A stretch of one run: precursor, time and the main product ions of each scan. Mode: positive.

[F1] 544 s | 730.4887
74.097 100
183.162 81
219.043 19
185.159 15
147.186 11
303.334 5
219.023 5
292.229 4
677.642 4
66.993 3
636.798 3
403.291 3
418.321 3
191.222 3

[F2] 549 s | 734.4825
74.097 100
183.162 37
185.159 34
147.185 16
303.328 8
666.571 8
379.137 7
361.985 6
69.946 6
542.452 6
331.119 6

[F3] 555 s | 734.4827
74.097 100
183.162 40
185.159 32
303.333 7
147.185 6

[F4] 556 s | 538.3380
74.097 100
385.290 25
57.071 12
71.913 5
183.144 5

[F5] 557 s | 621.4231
74.097 100
183.162 42
217.901 20
185.159 11
147.185 9
270.033 3
177.088 2

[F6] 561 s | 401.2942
74.097 100
183.163 11
343.131 10
303.327 4
80.948 4
97.100 3
183.146 3
266.275 3
178.095 3

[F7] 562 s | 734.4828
74.097 100
185.160 46
183.163 45
147.185 12
179.232 7
153.842 5
423.419 5

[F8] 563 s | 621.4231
74.097 100
183.162 51
185.159 13
219.236 10
147.185 8
303.328 5
132.140 3
188.223 3
101.969 3
75.100 3

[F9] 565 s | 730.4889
74.097 100
183.162 67
147.185 13
185.158 12
220.941 7
292.227 3
303.338 3
418.490 2
62.987 2
56.986 2

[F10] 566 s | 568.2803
74.097 100
222.817 10
57.071 10
495.188 9
222.796 6
163.147 5
111.982 4

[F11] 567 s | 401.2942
74.097 100
343.133 15
183.162 7
80.948 7
147.186 7
57.071 4
95.086 3
267.099 3
132.093 3

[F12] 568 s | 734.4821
74.097 100
185.160 43
183.162 42
147.185 13
184.073 9
323.921 6
126.116 5

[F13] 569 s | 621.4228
74.097 100
183.163 40
218.154 16
185.160 12
147.186 10
218.129 4
558.991 3
136.830 3
371.449 3
408.654 2

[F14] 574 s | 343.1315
343.131 100
74.097 14
303.327 6
169.101 5
171.116 5
109.065 5
81.070 4
95.016 4
138.012 4

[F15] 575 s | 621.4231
74.097 100
183.162 46
185.160 13
147.186 7
292.104 4
117.123 3
224.083 3
280.201 3

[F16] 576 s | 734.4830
74.097 100
185.159 35
183.162 24
147.186 11
184.074 8
211.095 7
591.608 6
160.031 6
67.042 6

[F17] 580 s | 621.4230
74.097 100
183.162 46
219.213 17
185.159 8
147.186 6
621.414 5
279.261 4
320.943 4
116.912 3
303.323 3

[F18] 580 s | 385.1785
385.178 100
74.097 17
80.948 11
213.950 7
373.067 7
299.124 6
87.027 6

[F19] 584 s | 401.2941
74.097 100
343.131 12
183.162 8
57.070 4
353.061 4
164.004 4
147.185 3
214.904 3
80.948 3
135.018 3

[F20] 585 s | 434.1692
74.097 100
57.071 11
303.318 9
324.711 6
333.335 6
385.251 5

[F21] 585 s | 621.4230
74.097 100
183.162 40
185.160 12
147.186 11
218.062 11
621.417 6
218.036 6
303.334 4
545.472 3
67.973 3
550.519 3
339.060 3
118.994 3
325.948 3

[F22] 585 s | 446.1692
74.097 100
418.219 9
57.071 6
348.327 5

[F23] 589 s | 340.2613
74.097 100
98.985 35
57.071 14
155.047 4
220.112 3
220.136 2
231.083 2
138.937 1
107.063 1

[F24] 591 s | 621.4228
74.097 100
183.162 48
621.418 27
185.158 11
147.186 9
57.071 3
462.442 2
297.908 2
268.874 2

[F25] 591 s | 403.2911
74.097 100
375.168 44
343.131 11
398.184 10
183.162 6
223.923 5
147.186 4
54.041 3
128.092 3
57.071 3
214.966 3

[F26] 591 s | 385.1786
385.179 100
80.948 13
74.097 11
224.822 8
225.232 6
344.134 6
82.946 5

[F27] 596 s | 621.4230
74.097 100
183.163 37
147.185 11
185.159 10
57.071 4
304.164 4
237.729 3
242.217 3
306.265 3

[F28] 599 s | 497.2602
74.097 100
217.840 16
57.071 11
303.331 6
80.948 4
337.723 3
258.714 3
322.084 3
178.078 3
146.962 3
260.802 3

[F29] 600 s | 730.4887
74.097 100
183.162 92
217.218 31
185.159 20
147.186 14
303.324 8
566.885 4
294.225 4
634.559 4
226.835 4
57.071 4
185.143 3
197.803 3
182.022 3
120.941 3

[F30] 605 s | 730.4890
74.097 100
183.162 78
217.033 18
185.160 12
147.186 12
292.229 6
89.060 4
303.353 4
303.315 4
217.058 3
57.071 3
403.295 3
377.361 2
294.228 2
624.578 2
421.983 2

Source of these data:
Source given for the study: environmental samples
Instrument: Q Exactive
Depth: 95m
Method: LC-MS/MS positive mode, Q Exactive
Setting: shipboard incubation experiment
Material: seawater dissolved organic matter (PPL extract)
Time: start (T0)
Project: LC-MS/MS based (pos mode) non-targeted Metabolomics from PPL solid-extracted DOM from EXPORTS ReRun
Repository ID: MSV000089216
